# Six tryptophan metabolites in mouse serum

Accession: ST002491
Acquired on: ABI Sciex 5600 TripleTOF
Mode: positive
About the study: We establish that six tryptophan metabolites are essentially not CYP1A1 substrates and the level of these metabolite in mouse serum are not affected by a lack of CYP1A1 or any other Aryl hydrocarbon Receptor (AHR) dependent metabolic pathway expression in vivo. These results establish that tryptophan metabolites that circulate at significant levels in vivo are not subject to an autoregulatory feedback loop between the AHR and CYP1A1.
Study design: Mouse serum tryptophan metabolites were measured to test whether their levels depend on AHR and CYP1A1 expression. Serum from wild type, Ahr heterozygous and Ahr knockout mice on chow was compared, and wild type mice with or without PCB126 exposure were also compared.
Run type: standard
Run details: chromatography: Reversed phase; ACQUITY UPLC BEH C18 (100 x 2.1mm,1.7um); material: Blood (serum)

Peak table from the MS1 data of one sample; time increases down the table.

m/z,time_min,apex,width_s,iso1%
265.1787,10.06,1.0e2,48,-
123.0979,10.06,8.4e1,57,-
288.9234,10.10,2.7e2,14,-
483.3525,10.10,1.9e2,38,-
527.2981,10.10,1.9e2,26,-
547.3456,10.10,1.7e2,33,-
171.9921,10.10,1.7e2,21,-
353.1647,10.10,1.2e2,19,-
454.3025,10.10,1.1e2,26,-
144.9824,10.10,8.9e1,38,-
213.8885,10.10,8.3e1,26,-
393.2120,10.14,1.7e2,40,-
355.1118,10.14,1.7e2,62,-
233.1533,10.14,1.6e2,48,-
470.3320,10.14,1.5e2,17,-
281.1724,10.14,1.5e2,19,-
140.9958,10.14,1.4e2,36,-
437.2363,10.14,1.4e2,93,-
101.0598,10.14,9.6e1,36,-
221.1146,10.14,8.1e1,29,-
197.1168,10.14,8.0e1,14,-
397.1860,10.18,2.0e2,36,-
403.1858,10.18,1.4e2,12,-
432.2677,10.18,1.2e2,29,-
109.0999,10.18,1.0e2,26,-
139.9634,10.18,1.0e2,45,-
272.1535,10.18,7.8e1,24,-
151.0748,10.22,4.9e2,7,-
425.1692,10.22,3.8e2,14,-
447.2903,10.22,3.7e2,14,-
388.2449,10.22,2.7e2,14,-
490.3038,10.22,1.9e2,7,-
259.1144,10.22,1.6e2,36,-
536.1650,10.22,1.5e2,55,-
107.0847,10.22,1.3e2,12,-
323.1461,10.22,1.2e2,12,-
223.1322,10.22,1.1e2,14,-
129.0532,10.22,1.0e2,17,-
174.9562,10.22,7.6e1,26,-
120.9674,10.22,6.8e1,17,-
